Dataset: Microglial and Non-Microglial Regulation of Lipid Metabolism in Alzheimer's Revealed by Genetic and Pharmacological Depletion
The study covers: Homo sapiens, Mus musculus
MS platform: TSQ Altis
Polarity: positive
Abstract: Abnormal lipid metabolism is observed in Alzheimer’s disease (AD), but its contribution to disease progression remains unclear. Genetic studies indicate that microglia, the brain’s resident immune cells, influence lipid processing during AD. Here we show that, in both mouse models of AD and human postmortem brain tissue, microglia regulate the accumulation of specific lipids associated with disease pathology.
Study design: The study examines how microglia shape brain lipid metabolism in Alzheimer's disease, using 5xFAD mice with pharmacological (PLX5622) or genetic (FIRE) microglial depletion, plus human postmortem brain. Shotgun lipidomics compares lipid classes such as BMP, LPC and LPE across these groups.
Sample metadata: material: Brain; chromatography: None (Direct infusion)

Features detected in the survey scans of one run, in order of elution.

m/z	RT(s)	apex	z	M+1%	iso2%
875.3	336	3.0e5	-	-	-
727.8	336	2.9e5	-	-	-
660.9	337	3.4e5	-	-	-
863.5	337	2.9e5	-	-	-
706.5	338	6.6e5	-	-	-
617.3	338	4.7e5	-	-	-
923.0	338	3.5e5	-	-	-
938.1	338	3.0e5	-	-	-
744.7	338	2.9e5	-	-	-
730.0	338	2.7e5	-	-	-
718.7	339	5.4e5	-	-	-
703.8	339	3.1e5	-	-	-
644.5	339	3.1e5	-	-	-
619.4	339	3.0e5	-	-	-
685.8	339	2.9e5	-	-	-
875.1	339	2.8e5	-	-	-
620.4	339	3.8e5	-	-	-
686.4	339	3.8e5	-	-	-
891.1	339	2.9e5	-	-	-
870.8	339	2.8e5	-	-	-
865.4	340	4.4e5	-	-	-
640.9	340	3.7e5	-	-	-
604.9	340	3.2e5	-	-	-
906.2	340	3.0e5	-	-	-
624.5	341	2.9e5	-	-	-
655.7	342	3.1e5	-	-	-
717.9	342	2.8e5	-	-	-
874.2	342	2.7e5	-	-	-
609.4	343	5.1e5	-	-	-
610.2	343	4.4e5	-	-	-
872.0	343	3.4e5	-	-	-
623.5	343	2.8e5	-	-	-
990.6	343	2.7e5	-	-	-
672.4	344	3.0e5	-	-	-
944.2	344	2.8e5	-	-	-
839.5	345	6.5e5	-	-	-
687.2	345	3.5e5	-	-	-
875.7	345	2.8e5	-	-	-
804.2	346	6.3e5	-	-	-
634.4	346	2.8e5	-	-	-
777.5	347	4.9e5	-	-	-
644.9	347	3.2e5	-	-	-
655.3	347	2.9e5	-	-	-
913.4	347	2.7e5	-	-	-
746.7	347	4.3e5	-	-	-
637.7	347	3.0e5	-	-	-
982.4	347	2.8e5	-	-	-
679.0	348	3.9e5	-	-	-
663.5	348	3.6e5	-	-	-
656.2	348	2.9e5	-	-	-
605.0	348	2.9e5	-	-	-
898.9	348	2.9e5	-	-	-
690.4	348	2.8e5	-	-	-
871.1	348	2.7e5	-	-	-
973.3	348	2.7e5	-	-	-
943.4	349	3.0e5	-	-	-
859.2	349	2.8e5	-	-	-
601.0	350	3.6e5	-	-	-
961.6	350	3.1e5	-	-	-
690.8	350	2.9e5	-	-	-
705.5	351	4.5e5	-	-	-
684.6	351	4.1e5	-	-	-
626.0	351	3.3e5	-	-	-
703.4	351	3.3e5	-	-	-
868.0	351	3.0e5	-	-	-
731.8	351	2.8e5	-	-	-
672.5	352	3.4e5	-	-	-
997.5	352	3.0e5	-	-	-
887.6	352	2.9e5	-	-	-
985.7	352	2.9e5	-	-	-
666.0	352	2.7e5	-	-	-
708.5	352	4.8e5	-	-	-
867.2	352	3.2e5	-	-	-
645.4	352	3.0e5	-	-	-
629.4	352	3.0e5	-	-	-
644.1	352	2.8e5	-	-	-
639.0	353	4.3e5	-	-	-
752.0	353	3.8e5	-	-	-
863.8	353	3.5e5	-	-	-
731.0	353	3.3e5	-	-	-
935.6	353	3.0e5	-	-	-
898.0	353	2.9e5	-	-	-
865.7	353	2.8e5	-	-	-
614.9	353	2.7e5	-	-	-
748.4	354	4.1e5	-	-	-
732.8	354	3.2e5	-	-	-
641.8	354	3.1e5	-	-	-
862.2	354	3.1e5	-	-	-
989.1	354	2.7e5	-	-	-
721.3	355	5.5e5	-	-	-
779.7	355	5.1e5	-	-	-
661.2	355	3.8e5	-	-	-
870.5	355	3.7e5	-	-	-
938.5	356	4.9e5	-	-	-
705.2	356	4.0e5	-	-	-
858.6	356	3.7e5	-	-	-
916.7	356	3.5e5	-	-	-
611.4	356	2.9e5	-	-	-
837.0	356	2.8e5	-	-	-
685.5	356	5.1e5	-	-	-
869.5	357	3.1e5	-	-	-
870.0	357	3.0e5	-	-	-
901.4	357	3.0e5	-	-	-
889.6	357	2.7e5	-	-	-
647.2	357	2.7e5	-	-	-
943.5	358	3.3e5	-	-	-
667.1	358	3.1e5	-	-	-
710.0	358	2.8e5	-	-	-
668.6	359	3.2e5	-	-	-
956.5	360	4.0e5	-	-	-
648.7	360	3.1e5	-	-	-
688.1	360	3.0e5	-	-	-
621.5	360	2.9e5	-	-	-
728.3	360	2.8e5	-	-	-
750.2	360	6.6e5	-	-	-
602.1	360	3.0e5	-	-	-
713.4	360	2.9e5	-	-	-
658.0	360	2.7e5	-	-	-
939.5	361	3.1e5	-	-	-
824.7	362	4.1e5	-	-	-
922.6	362	3.6e5	-	-	-
640.7	362	3.5e5	-	-	-
656.5	362	2.8e5	-	-	-
972.8	362	2.8e5	-	-	-
721.5	363	3.4e5	-	-	-
857.3	363	3.2e5	-	-	-
610.9	363	3.0e5	-	-	-
910.9	363	2.8e5	-	-	-
618.5	364	6.7e5	-	-	-
620.3	364	3.1e5	-	-	-
622.9	364	3.1e5	-	-	-
664.2	364	2.8e5	-	-	-
660.0	364	2.7e5	-	-	-
949.3	364	2.7e5	-	-	-
602.4	364	3.7e5	-	-	-
604.3	364	3.5e5	-	-	-
708.1	364	3.2e5	-	-	-
886.8	364	3.0e5	-	-	-
643.0	364	2.7e5	-	-	-
998.5	364	2.7e5	-	-	-
650.3	365	5.6e5	-	-	-
881.7	365	3.2e5	-	-	-
976.1	365	3.0e5	1	85	-
675.6	366	4.1e5	-	-	-
926.2	366	3.2e5	-	-	-
621.6	366	3.2e5	-	-	-
710.5	367	3.7e5	-	-	-
698.5	367	3.5e5	-	-	-
915.2	367	3.2e5	-	-	-
616.3	367	3.0e5	-	-	-
745.1	367	2.8e5	-	-	-
882.5	368	4.7e5	-	-	-
632.1	368	3.7e5	-	-	-
883.8	368	2.8e5	-	-	-
749.2	368	4.3e5	-	-	-
721.6	368	3.6e5	-	-	-
685.2	368	2.7e5	-	-	-
705.3	369	4.4e5	-	-	-
868.7	369	3.6e5	-	-	-
647.9	369	3.0e5	-	-	-
979.5	369	2.9e5	-	-	-
644.5	370	4.4e5	-	-	-
643.6	370	4.0e5	-	-	-
688.6	370	3.4e5	-	-	-
746.0	370	2.9e5	-	-	-
623.1	370	2.7e5	-	-	-
901.7	371	6.6e5	-	-	-
674.8	371	3.2e5	-	-	-
624.0	372	3.5e5	-	-	-
660.9	372	3.1e5	-	-	-
890.5	372	3.4e5	-	-	-
704.2	372	3.4e5	-	-	-
615.8	372	2.8e5	-	-	-
747.9	373	3.7e5	-	-	-
888.5	373	3.3e5	-	-	-
646.3	373	3.3e5	-	-	-
721.1	373	3.0e5	-	-	-
935.7	373	2.8e5	-	-	-
942.7	374	4.0e5	-	-	-
958.7	374	3.4e5	-	-	-
698.1	374	3.3e5	-	-	-
717.9	374	3.3e5	-	-	-
654.9	374	2.9e5	-	-	-
885.7	374	2.8e5	-	-	-
748.7	375	3.1e5	-	-	-
620.8	375	2.7e5	-	-	-
786.7	376	6.1e5	-	-	-
899.5	376	4.5e5	-	-	-
650.0	376	3.1e5	-	-	-
843.1	376	2.7e5	-	-	-
701.7	376	3.2e5	-	-	-
903.7	376	2.9e5	-	-	-
715.4	377	3.5e5	-	-	-
631.8	377	3.0e5	1	62	-
877.2	377	2.9e5	-	-	-
845.3	377	2.8e5	-	-	-
677.5	378	3.8e5	-	-	-
730.7	378	3.8e5	-	-	-
862.7	378	3.5e5	-	-	-
962.3	378	3.0e5	-	-	-
614.0	378	2.8e5	-	-	-
615.4	378	2.7e5	-	-	-
648.6	379	4.1e5	-	-	-
882.1	379	3.3e5	1	60	-
951.7	379	2.7e5	-	-	-
928.8	379	2.7e5	-	-	-
688.2	380	3.1e5	-	-	-
941.4	380	2.9e5	-	-	-
974.7	380	2.8e5	-	-	-
604.7	380	2.8e5	-	-	-
826.7	380	3.8e5	-	-	-
697.5	380	3.0e5	-	-	-
661.9	380	2.9e5	-	-	-
660.5	381	5.2e5	-	-	-
685.0	381	2.8e5	-	-	-
957.7	382	3.3e5	-	-	-
619.2	382	3.2e5	-	-	-
875.4	382	2.9e5	-	-	-
608.7	382	2.9e5	-	-	-
729.2	382	2.8e5	-	-	-
629.1	382	2.7e5	-	-	-
982.6	383	2.9e5	-	-	-
641.4	384	3.9e5	-	-	-
927.5	384	3.1e5	-	-	-
880.0	384	2.9e5	-	-	-
630.5	384	2.8e5	-	-	-
648.9	384	2.8e5	-	-	-
697.9	384	2.7e5	-	-	-
673.1	384	2.7e5	-	-	-
864.5	385	6.3e5	-	-	-
748.4	385	4.1e5	-	-	-
636.1	385	4.1e5	-	-	-
691.3	385	3.1e5	-	-	-
857.6	385	3.0e5	-	-	-
656.9	385	2.7e5	-	-	-
662.7	386	5.4e5	-	-	-
701.9	386	3.6e5	-	-	-
648.3	386	3.4e5	-	-	-
938.8	386	2.8e5	-	-	-
603.0	387	3.7e5	-	-	-
615.0	387	2.7e5	-	-	-
609.2	388	5.0e5	-	-	-
611.1	388	3.0e5	-	-	-
645.9	388	2.8e5	-	-	-
935.4	388	2.8e5	1	93	-
655.4	388	2.7e5	-	-	-
909.5	389	3.1e5	-	-	-
976.7	390	3.4e5	-	-	-
611.5	390	3.1e5	-	-	-
917.5	390	3.1e5	-	-	-
638.4	390	3.0e5	-	-	-
975.6	390	3.0e5	-	-	-
732.0	390	3.0e5	-	-	-
615.4	390	2.7e5	-	-	-
996.2	391	3.1e5	-	-	-
626.1	391	3.0e5	-	-	-
941.6	391	2.9e5	-	-	-
744.8	392	3.0e5	-	-	-
762.3	392	4.6e5	-	-	-
657.9	392	4.0e5	-	-	-
874.5	392	3.6e5	-	-	-
861.7	392	3.5e5	-	-	-
950.4	392	2.7e5	-	-	-
973.5	393	4.4e5	-	-	-
824.1	393	3.9e5	-	-	-
665.3	393	2.8e5	-	-	-
659.2	393	2.8e5	-	-	-
844.1	394	3.0e5	-	-	-
997.5	395	3.3e5	-	-	-
664.9	395	2.8e5	-	-	-
890.7	395	2.7e5	-	-	-
904.2	395	2.7e5	-	-	-
982.3	396	4.7e5	-	-	-
778.2	396	4.3e5	-	-	-
674.4	396	3.9e5	-	-	-
621.1	396	2.8e5	-	-	-
688.4	396	2.7e5	-	-	-
710.4	396	6.1e5	-	-	-
687.2	396	3.7e5	-	-	-
642.7	396	2.8e5	-	-	-
718.0	396	2.7e5	-	-	-
944.3	398	3.3e5	-	-	-
979.6	398	3.2e5	-	-	-
611.0	398	3.0e5	-	-	-
653.7	398	2.9e5	-	-	-
645.1	399	3.3e5	-	-	-
867.9	399	2.7e5	-	-	-
944.9	400	7.1e5	-	-	-
748.1	400	4.0e5	-	-	-
958.2	400	2.7e5	-	-	-
638.3	400	3.1e5	-	-	-
904.8	400	3.0e5	-	-	-
642.4	401	2.8e5	-	-	-
647.5	402	4.4e5	-	-	-
673.0	402	2.8e5	-	-	-
643.7	403	6.3e5	-	-	-
860.3	403	4.5e5	-	-	-
998.5	403	2.9e5	-	-	-
778.5	404	4.8e5	-	-	-
876.5	404	4.0e5	-	-	-
640.4	404	3.6e5	-	-	-
909.0	404	3.1e5	1	85	-
627.2	404	2.9e5	-	-	-
684.8	404	2.9e5	1	63	-
937.7	404	2.7e5	-	-	-
998.3	404	2.7e5	-	-	-
869.4	404	3.4e5	-	-	-
646.4	404	2.8e5	-	-	-
880.5	405	5.3e5	-	-	-
898.8	405	3.7e5	-	-	-
705.1	405	3.0e5	-	-	-
994.6	405	2.8e5	-	-	-
606.7	406	3.1e5	-	-	-
631.0	406	3.0e5	-	-	-
667.9	406	3.0e5	-	-	-
655.9	407	3.0e5	-	-	-
604.9	408	3.7e5	-	-	-
936.3	408	3.2e5	-	-	-
937.0	408	3.1e5	-	-	-
732.1	408	3.0e5	-	-	-
726.1	408	3.0e5	-	-	-
911.7	408	2.7e5	-	-	-
631.8	408	3.7e5	-	-	-
832.9	408	2.9e5	-	-	-
883.3	408	2.9e5	-	-	-
657.9	408	2.9e5	-	-	-
668.3	409	4.6e5	-	-	-
683.3	409	4.0e5	-	-	-
641.7	409	3.5e5	-	-	-
689.7	409	3.0e5	-	-	-
658.4	409	3.0e5	-	-	-
685.3	409	2.9e5	-	-	-
747.2	410	3.9e5	-	-	-
710.4	411	4.5e5	-	-	-
708.0	412	3.0e5	-	-	-
729.6	414	3.2e5	-	-	-
860.1	414	3.1e5	-	-	-
601.8	414	3.1e5	-	-	-
894.2	414	2.7e5	-	-	-
856.8	416	2.8e5	-	-	-
